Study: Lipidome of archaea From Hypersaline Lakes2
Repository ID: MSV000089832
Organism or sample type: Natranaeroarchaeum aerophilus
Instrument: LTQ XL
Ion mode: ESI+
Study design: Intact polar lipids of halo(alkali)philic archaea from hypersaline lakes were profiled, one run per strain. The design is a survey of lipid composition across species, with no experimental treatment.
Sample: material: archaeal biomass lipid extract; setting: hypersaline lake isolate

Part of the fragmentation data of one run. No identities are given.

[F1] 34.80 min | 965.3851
|| m/z || RA ||
|| 230.923 || 33 ||
|| 248.910 || 229 ||
|| 585.076 || 39 ||
|| 589.143 || 28 ||
|| 603.026 || 104 ||
|| 621.058 || 63 ||
|| 933.254 || 479 ||
|| 934.303 || 196 ||
|| 947.255 || 1000 ||
|| 948.243 || 431 ||

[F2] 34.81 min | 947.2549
|| m/z || RA ||
|| 230.959 || 160 ||
|| 248.892 || 768 ||
|| 345.265 || 161 ||
|| 401.201 || 766 ||
|| 402.211 || 165 ||
|| 529.101 || 179 ||
|| 585.117 || 1000 ||
|| 586.127 || 172 ||
|| 603.058 || 808 ||
|| 699.525 || 182 ||

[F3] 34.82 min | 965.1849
|| m/z || RA ||
|| 230.955 || 24 ||
|| 248.927 || 203 ||
|| 585.071 || 27 ||
|| 603.092 || 87 ||
|| 620.944 || 44 ||
|| 797.200 || 28 ||
|| 933.244 || 495 ||
|| 934.284 || 63 ||
|| 947.187 || 1000 ||
|| 948.295 || 188 ||

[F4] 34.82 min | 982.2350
|| m/z || RA ||
|| 509.122 || 100 ||
|| 625.044 || 91 ||
|| 734.079 || 80 ||
|| 735.390 || 130 ||
|| 736.441 || 151 ||
|| 963.231 || 186 ||
|| 964.267 || 91 ||
|| 965.157 || 1000 ||
|| 966.173 || 120 ||
|| 980.677 || 131 ||

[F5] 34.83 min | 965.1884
|| m/z || RA ||
|| 230.888 || 28 ||
|| 248.871 || 189 ||
|| 585.183 || 36 ||
|| 589.173 || 34 ||
|| 603.043 || 87 ||
|| 621.093 || 63 ||
|| 933.266 || 461 ||
|| 934.248 || 117 ||
|| 947.245 || 1000 ||
|| 948.228 || 197 ||

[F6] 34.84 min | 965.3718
|| m/z || RA ||
|| 230.896 || 31 ||
|| 248.829 || 213 ||
|| 585.171 || 29 ||
|| 603.078 || 115 ||
|| 621.085 || 50 ||
|| 797.336 || 31 ||
|| 933.284 || 460 ||
|| 934.284 || 164 ||
|| 947.227 || 1000 ||
|| 948.242 || 414 ||

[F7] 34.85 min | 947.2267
|| m/z || RA ||
|| 230.869 || 131 ||
|| 248.895 || 864 ||
|| 345.224 || 163 ||
|| 401.202 || 925 ||
|| 402.267 || 163 ||
|| 529.142 || 220 ||
|| 585.144 || 1000 ||
|| 586.132 || 229 ||
|| 603.068 || 921 ||
|| 699.354 || 209 ||

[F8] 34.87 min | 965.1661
|| m/z || RA ||
|| 248.896 || 234 ||
|| 585.183 || 61 ||
|| 603.042 || 99 ||
|| 621.040 || 80 ||
|| 797.258 || 41 ||
|| 933.165 || 500 ||
|| 934.368 || 112 ||
|| 945.242 || 40 ||
|| 947.138 || 1000 ||
|| 948.216 || 229 ||

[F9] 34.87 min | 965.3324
|| m/z || RA ||
|| 230.976 || 34 ||
|| 248.874 || 218 ||
|| 585.172 || 33 ||
|| 603.087 || 99 ||
|| 621.009 || 50 ||
|| 933.196 || 436 ||
|| 934.208 || 195 ||
|| 945.218 || 35 ||
|| 947.168 || 1000 ||
|| 948.174 || 388 ||

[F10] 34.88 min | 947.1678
|| m/z || RA ||
|| 230.847 || 140 ||
|| 248.798 || 857 ||
|| 345.215 || 204 ||
|| 401.197 || 887 ||
|| 529.120 || 209 ||
|| 585.041 || 1000 ||
|| 586.110 || 154 ||
|| 603.008 || 832 ||
|| 604.216 || 119 ||
|| 699.526 || 212 ||

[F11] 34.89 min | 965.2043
|| m/z || RA ||
|| 248.871 || 165 ||
|| 585.198 || 26 ||
|| 589.011 || 25 ||
|| 603.020 || 89 ||
|| 620.966 || 43 ||
|| 797.312 || 40 ||
|| 933.205 || 413 ||
|| 934.248 || 26 ||
|| 947.157 || 1000 ||
|| 948.149 || 44 ||

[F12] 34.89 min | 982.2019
|| m/z || RA ||
|| 643.258 || 160 ||
|| 707.298 || 139 ||
|| 735.391 || 203 ||
|| 796.202 || 139 ||
|| 814.430 || 184 ||
|| 944.239 || 239 ||
|| 946.421 || 161 ||
|| 947.862 || 99 ||
|| 963.457 || 390 ||
|| 965.211 || 1000 ||

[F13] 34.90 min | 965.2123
|| m/z || RA ||
|| 248.832 || 215 ||
|| 401.309 || 33 ||
|| 603.043 || 135 ||
|| 621.080 || 61 ||
|| 797.382 || 47 ||
|| 933.157 || 474 ||
|| 934.193 || 125 ||
|| 945.199 || 67 ||
|| 947.159 || 1000 ||
|| 948.312 || 250 ||

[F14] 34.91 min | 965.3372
|| m/z || RA ||
|| 230.892 || 38 ||
|| 248.904 || 238 ||
|| 585.138 || 37 ||
|| 603.095 || 109 ||
|| 621.094 || 56 ||
|| 933.226 || 513 ||
|| 934.279 || 186 ||
|| 945.126 || 53 ||
|| 947.243 || 1000 ||
|| 948.291 || 406 ||

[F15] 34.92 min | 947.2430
|| m/z || RA ||
|| 230.925 || 194 ||
|| 248.888 || 916 ||
|| 345.225 || 153 ||
|| 401.251 || 688 ||
|| 402.044 || 165 ||
|| 529.103 || 214 ||
|| 585.013 || 1000 ||
|| 586.191 || 204 ||
|| 603.009 || 724 ||
|| 699.489 || 165 ||

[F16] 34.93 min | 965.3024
|| m/z || RA ||
|| 230.901 || 47 ||
|| 248.886 || 258 ||
|| 603.155 || 94 ||
|| 621.098 || 75 ||
|| 797.349 || 49 ||
|| 933.257 || 502 ||
|| 934.332 || 113 ||
|| 945.086 || 76 ||
|| 947.256 || 1000 ||
|| 948.316 || 263 ||

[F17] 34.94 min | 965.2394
|| m/z || RA ||
|| 248.947 || 195 ||
|| 585.087 || 55 ||
|| 589.013 || 44 ||
|| 603.019 || 126 ||
|| 621.041 || 73 ||
|| 931.232 || 34 ||
|| 933.190 || 468 ||
|| 945.232 || 82 ||
|| 947.179 || 1000 ||
|| 948.232 || 42 ||

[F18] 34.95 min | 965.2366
|| m/z || RA ||
|| 230.932 || 26 ||
|| 248.973 || 184 ||
|| 585.074 || 25 ||
|| 589.096 || 30 ||
|| 603.065 || 79 ||
|| 621.040 || 39 ||
|| 933.264 || 455 ||
|| 934.275 || 54 ||
|| 947.266 || 1000 ||
|| 948.171 || 136 ||

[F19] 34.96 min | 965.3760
|| m/z || RA ||
|| 248.865 || 238 ||
|| 585.060 || 37 ||
|| 603.009 || 107 ||
|| 621.029 || 60 ||
|| 932.563 || 46 ||
|| 933.178 || 409 ||
|| 934.328 || 178 ||
|| 945.281 || 59 ||
|| 947.152 || 1000 ||
|| 948.182 || 386 ||

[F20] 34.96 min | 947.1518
|| m/z || RA ||
|| 230.973 || 117 ||
|| 248.800 || 730 ||
|| 345.253 || 124 ||
|| 401.190 || 868 ||
|| 402.218 || 147 ||
|| 529.048 || 205 ||
|| 585.041 || 1000 ||
|| 586.109 || 158 ||
|| 602.983 || 764 ||
|| 699.432 || 179 ||

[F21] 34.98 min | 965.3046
|| m/z || RA ||
|| 248.960 || 226 ||
|| 589.066 || 43 ||
|| 603.053 || 181 ||
|| 621.096 || 100 ||
|| 933.131 || 482 ||
|| 934.229 || 136 ||
|| 945.258 || 57 ||
|| 946.574 || 112 ||
|| 947.281 || 1000 ||
|| 948.196 || 261 ||

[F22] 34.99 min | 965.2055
|| m/z || RA ||
|| 230.905 || 35 ||
|| 248.893 || 174 ||
|| 588.962 || 24 ||
|| 603.059 || 86 ||
|| 621.091 || 45 ||
|| 933.165 || 446 ||
|| 934.243 || 40 ||
|| 947.164 || 1000 ||
|| 948.258 || 75 ||

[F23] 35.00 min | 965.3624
|| m/z || RA ||
|| 248.974 || 217 ||
|| 588.991 || 33 ||
|| 603.011 || 115 ||
|| 621.025 || 59 ||
|| 931.302 || 46 ||
|| 933.183 || 438 ||
|| 934.241 || 200 ||
|| 945.260 || 82 ||
|| 947.169 || 1000 ||
|| 948.231 || 372 ||

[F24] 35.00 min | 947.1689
|| m/z || RA ||
|| 230.896 || 270 ||
|| 248.936 || 877 ||
|| 345.262 || 216 ||
|| 401.194 || 922 ||
|| 435.118 || 191 ||
|| 529.094 || 273 ||
|| 585.046 || 1000 ||
|| 586.140 || 189 ||
|| 602.944 || 990 ||
|| 604.035 || 204 ||

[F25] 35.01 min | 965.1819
|| m/z || RA ||
|| 248.895 || 208 ||
|| 603.140 || 102 ||
|| 621.057 || 91 ||
|| 931.195 || 75 ||
|| 932.335 || 46 ||
|| 933.308 || 442 ||
|| 945.090 || 193 ||
|| 946.385 || 120 ||
|| 947.307 || 1000 ||
|| 948.177 || 56 ||

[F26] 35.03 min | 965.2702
|| m/z || RA ||
|| 230.809 || 26 ||
|| 248.913 || 151 ||
|| 585.027 || 34 ||
|| 603.135 || 74 ||
|| 621.116 || 42 ||
|| 797.396 || 25 ||
|| 933.261 || 437 ||
|| 934.126 || 27 ||
|| 947.233 || 1000 ||
|| 948.183 || 70 ||

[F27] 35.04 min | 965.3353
|| m/z || RA ||
|| 248.968 || 235 ||
|| 585.099 || 39 ||
|| 603.092 || 100 ||
|| 621.115 || 62 ||
|| 931.272 || 55 ||
|| 933.259 || 455 ||
|| 934.292 || 167 ||
|| 945.219 || 102 ||
|| 947.171 || 1000 ||
|| 948.298 || 368 ||

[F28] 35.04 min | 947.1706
|| m/z || RA ||
|| 248.967 || 844 ||
|| 343.251 || 141 ||
|| 345.393 || 119 ||
|| 401.212 || 919 ||
|| 435.203 || 119 ||
|| 528.996 || 189 ||
|| 585.079 || 1000 ||
|| 586.241 || 234 ||
|| 603.168 || 784 ||
|| 699.550 || 184 ||

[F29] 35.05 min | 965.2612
|| m/z || RA ||
|| 248.940 || 255 ||
|| 603.038 || 120 ||
|| 620.977 || 97 ||
|| 932.623 || 122 ||
|| 933.295 || 439 ||
|| 934.270 || 121 ||
|| 945.188 || 116 ||
|| 946.495 || 189 ||
|| 947.258 || 1000 ||
|| 948.153 || 230 ||

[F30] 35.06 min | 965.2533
|| m/z || RA ||
|| 248.911 || 209 ||
|| 603.086 || 94 ||
|| 621.095 || 53 ||
|| 931.294 || 58 ||
|| 932.375 || 42 ||
|| 933.309 || 414 ||
|| 934.283 || 138 ||
|| 945.210 || 119 ||
|| 947.190 || 1000 ||
|| 948.257 || 300 ||

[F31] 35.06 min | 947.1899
|| m/z || RA ||
|| 231.032 || 136 ||
|| 248.920 || 739 ||
|| 345.168 || 162 ||
|| 401.205 || 781 ||
|| 435.158 || 161 ||
|| 529.179 || 203 ||
|| 585.133 || 1000 ||
|| 586.167 || 213 ||
|| 603.037 || 832 ||
|| 699.428 || 184 ||

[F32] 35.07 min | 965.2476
|| m/z || RA ||
|| 230.959 || 25 ||
|| 248.929 || 154 ||
|| 585.230 || 24 ||
|| 603.026 || 79 ||
|| 620.964 || 38 ||
|| 797.184 || 25 ||
|| 933.185 || 460 ||
|| 934.184 || 27 ||
|| 947.188 || 1000 ||
|| 948.311 || 62 ||

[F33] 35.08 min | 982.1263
|| m/z || RA ||
|| 452.923 || 30 ||
|| 643.107 || 223 ||
|| 735.389 || 35 ||
|| 815.448 || 36 ||
|| 947.310 || 35 ||
|| 951.329 || 90 ||
|| 963.952 || 54 ||
|| 965.192 || 1000 ||
|| 966.372 || 91 ||
|| 980.328 || 27 ||

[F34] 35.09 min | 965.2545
|| m/z || RA ||
|| 249.002 || 302 ||
|| 603.170 || 115 ||
|| 621.064 || 94 ||
|| 931.228 || 106 ||
|| 932.507 || 110 ||
|| 933.243 || 493 ||
|| 945.197 || 198 ||
|| 946.604 || 246 ||
|| 947.255 || 1000 ||
|| 948.199 || 96 ||

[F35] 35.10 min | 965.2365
|| m/z || RA ||
|| 248.937 || 266 ||
|| 603.099 || 107 ||
|| 621.105 || 66 ||
|| 931.180 || 70 ||
|| 933.324 || 467 ||
|| 934.241 || 160 ||
|| 945.116 || 153 ||
|| 946.411 || 139 ||
|| 947.284 || 1000 ||
|| 948.194 || 345 ||

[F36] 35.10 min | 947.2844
|| m/z || RA ||
|| 231.009 || 168 ||
|| 248.868 || 830 ||
|| 343.310 || 170 ||
|| 401.298 || 933 ||
|| 435.250 || 135 ||
|| 529.136 || 230 ||
|| 585.144 || 1000 ||
|| 586.128 || 209 ||
|| 603.016 || 857 ||
|| 699.453 || 141 ||

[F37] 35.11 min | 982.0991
|| m/z || RA ||
|| 270.941 || 36 ||
|| 639.145 || 33 ||
|| 643.131 || 302 ||
|| 735.510 || 49 ||
|| 797.404 || 37 ||
|| 815.331 || 56 ||
|| 872.367 || 39 ||
|| 951.045 || 47 ||
|| 965.219 || 1000 ||
|| 980.302 || 42 ||

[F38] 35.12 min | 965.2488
|| m/z || RA ||
|| 248.906 || 285 ||
|| 603.044 || 131 ||
|| 621.013 || 55 ||
|| 931.299 || 193 ||
|| 933.030 || 648 ||
|| 934.344 || 65 ||
|| 945.318 || 366 ||
|| 946.343 || 237 ||
|| 947.156 || 1000 ||
|| 948.303 || 130 ||

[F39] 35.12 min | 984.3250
|| m/z || RA ||
|| 270.878 || 52 ||
|| 519.224 || 21 ||
|| 643.100 || 41 ||
|| 737.459 || 54 ||
|| 817.383 || 66 ||
|| 873.441 || 32 ||
|| 953.410 || 68 ||
|| 965.163 || 1000 ||
|| 966.207 || 373 ||
|| 967.406 || 40 ||

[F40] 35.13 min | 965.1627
|| m/z || RA ||
|| 248.960 || 167 ||
|| 585.072 || 30 ||
|| 589.210 || 35 ||
|| 603.181 || 97 ||
|| 621.190 || 56 ||
|| 797.198 || 32 ||
|| 933.246 || 461 ||
|| 934.181 || 151 ||
|| 947.199 || 1000 ||
|| 948.252 || 404 ||

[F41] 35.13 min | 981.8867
|| m/z || RA ||
|| 270.822 || 168 ||
|| 521.120 || 116 ||
|| 643.078 || 1000 ||
|| 735.558 || 127 ||
|| 815.472 || 177 ||
|| 816.312 || 82 ||
|| 947.393 || 70 ||
|| 951.229 || 169 ||
|| 964.639 || 407 ||
|| 965.316 || 802 ||

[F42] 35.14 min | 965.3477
|| m/z || RA ||
|| 248.845 || 249 ||
|| 603.029 || 122 ||
|| 931.382 || 92 ||
|| 932.561 || 101 ||
|| 933.202 || 426 ||
|| 934.281 || 192 ||
|| 945.322 || 210 ||
|| 946.431 || 168 ||
|| 947.171 || 1000 ||
|| 948.247 || 428 ||

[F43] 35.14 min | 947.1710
|| m/z || RA ||
|| 230.970 || 142 ||
|| 248.879 || 738 ||
|| 399.224 || 173 ||
|| 401.260 || 742 ||
|| 402.169 || 174 ||
|| 529.057 || 194 ||
|| 585.142 || 1000 ||
|| 586.243 || 141 ||
|| 603.096 || 982 ||
|| 604.055 || 136 ||

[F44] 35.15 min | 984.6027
|| m/z || RA ||
|| 270.949 || 202 ||
|| 643.121 || 274 ||
|| 707.251 || 86 ||
|| 737.450 || 185 ||
|| 817.430 || 254 ||
|| 873.446 || 115 ||
|| 953.318 || 271 ||
|| 965.182 || 750 ||
|| 966.168 || 1000 ||
|| 967.387 || 161 ||

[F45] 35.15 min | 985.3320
|| m/z || RA ||
|| 270.876 || 97 ||
|| 737.370 || 86 ||
|| 817.313 || 144 ||
|| 873.368 || 42 ||
|| 952.534 || 23 ||
|| 953.326 || 117 ||
|| 954.334 || 24 ||
|| 967.248 || 73 ||
|| 983.336 || 224 ||
|| 985.339 || 1000 ||

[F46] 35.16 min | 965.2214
|| m/z || RA ||
|| 248.873 || 397 ||
|| 602.983 || 138 ||
|| 620.937 || 93 ||
|| 931.258 || 224 ||
|| 933.213 || 516 ||
|| 934.287 || 110 ||
|| 945.287 || 451 ||
|| 946.439 || 316 ||
|| 947.231 || 1000 ||
|| 948.292 || 132 ||

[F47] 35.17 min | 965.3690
|| m/z || RA ||
|| 248.854 || 340 ||
|| 603.080 || 141 ||
|| 931.269 || 122 ||
|| 932.509 || 122 ||
|| 933.224 || 525 ||
|| 934.231 || 225 ||
|| 945.287 || 298 ||
|| 946.538 || 352 ||
|| 947.187 || 1000 ||
|| 948.283 || 504 ||

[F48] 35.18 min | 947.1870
|| m/z || RA ||
|| 231.020 || 216 ||
|| 248.935 || 733 ||
|| 343.210 || 181 ||
|| 345.149 || 187 ||
|| 401.130 || 695 ||
|| 529.166 || 215 ||
|| 585.123 || 1000 ||
|| 586.143 || 170 ||
|| 603.026 || 878 ||
|| 699.420 || 192 ||

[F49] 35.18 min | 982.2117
|| m/z || RA ||
|| 270.910 || 25 ||
|| 643.138 || 282 ||
|| 735.513 || 29 ||
|| 815.276 || 44 ||
|| 871.403 || 24 ||
|| 951.346 || 35 ||
|| 952.394 || 20 ||
|| 964.193 || 60 ||
|| 965.222 || 1000 ||

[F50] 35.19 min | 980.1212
|| m/z || RA ||
|| 358.424 || 177 ||
|| 379.824 || 138 ||
|| 646.441 || 131 ||
|| 705.617 || 184 ||
|| 942.888 || 265 ||
|| 960.527 || 334 ||
|| 961.401 || 310 ||
|| 962.360 || 131 ||
|| 977.246 || 1000 ||
|| 978.259 || 454 ||

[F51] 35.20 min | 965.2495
|| m/z || RA ||
|| 248.914 || 240 ||
|| 603.117 || 135 ||
|| 621.229 || 61 ||
|| 931.176 || 206 ||
|| 932.181 || 122 ||
|| 933.239 || 471 ||
|| 945.123 || 399 ||
|| 946.342 || 287 ||
|| 947.231 || 1000 ||
|| 948.314 || 148 ||

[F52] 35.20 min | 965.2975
|| m/z || RA ||
|| 248.921 || 296 ||
|| 603.054 || 125 ||
|| 931.208 || 137 ||
|| 932.373 || 108 ||
|| 933.300 || 473 ||
|| 934.339 || 162 ||
|| 945.223 || 257 ||
|| 946.332 || 210 ||
|| 947.289 || 1000 ||
|| 948.318 || 326 ||

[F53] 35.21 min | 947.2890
|| m/z || RA ||
|| 230.896 || 162 ||
|| 248.891 || 692 ||
|| 399.248 || 172 ||
|| 401.182 || 591 ||
|| 402.174 || 147 ||
|| 529.080 || 180 ||
|| 585.107 || 1000 ||
|| 586.132 || 204 ||
|| 603.055 || 691 ||
|| 699.482 || 137 ||

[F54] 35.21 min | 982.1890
|| m/z || RA ||
|| 270.880 || 34 ||
|| 643.203 || 338 ||
|| 735.507 || 32 ||
|| 815.267 || 44 ||
|| 816.475 || 24 ||
|| 871.378 || 31 ||
|| 951.384 || 35 ||
|| 963.342 || 31 ||
|| 964.466 || 175 ||
|| 965.159 || 1000 ||

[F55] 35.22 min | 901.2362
|| m/z || RA ||
|| 230.916 || 25 ||
|| 248.879 || 200 ||
|| 733.246 || 30 ||
|| 869.147 || 395 ||
|| 870.294 || 126 ||
|| 883.147 || 1000 ||
|| 884.250 || 254 ||

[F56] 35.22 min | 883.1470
|| m/z || RA ||
|| 230.854 || 157 ||
|| 248.939 || 1000 ||
|| 337.233 || 424 ||
|| 449.233 || 109 ||
|| 529.073 || 959 ||
|| 530.081 || 115 ||
|| 585.154 || 508 ||
|| 586.052 || 94 ||
|| 602.995 || 221 ||
|| 653.075 || 87 ||

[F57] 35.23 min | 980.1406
|| m/z || RA ||
|| 355.986 || 162 ||
|| 401.377 || 245 ||
|| 620.736 || 213 ||
|| 838.469 || 178 ||
|| 960.443 || 723 ||
|| 961.346 || 1000 ||
|| 962.277 || 465 ||
|| 963.506 || 440 ||
|| 977.206 || 968 ||
|| 978.477 || 315 ||

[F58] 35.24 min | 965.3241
|| m/z || RA ||
|| 248.977 || 309 ||
|| 603.113 || 153 ||
|| 931.208 || 171 ||
|| 932.456 || 135 ||
|| 933.347 || 453 ||
|| 934.223 || 168 ||
|| 945.161 || 352 ||
|| 946.488 || 319 ||
|| 947.293 || 1000 ||
|| 948.266 || 374 ||

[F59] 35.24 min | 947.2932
|| m/z || RA ||
|| 230.919 || 164 ||
|| 248.931 || 674 ||
|| 343.324 || 172 ||
|| 399.299 || 199 ||
|| 401.152 || 655 ||
|| 529.123 || 162 ||
|| 585.139 || 1000 ||
|| 586.182 || 203 ||
|| 603.093 || 825 ||
|| 699.458 || 159 ||

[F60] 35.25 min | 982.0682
|| m/z || RA ||
|| 270.930 || 67 ||
|| 643.085 || 543 ||
|| 735.412 || 36 ||
|| 736.523 || 43 ||
|| 815.406 || 80 ||
|| 951.276 || 78 ||
|| 952.365 || 36 ||
|| 963.154 || 60 ||
|| 964.447 || 161 ||
|| 965.237 || 1000 ||
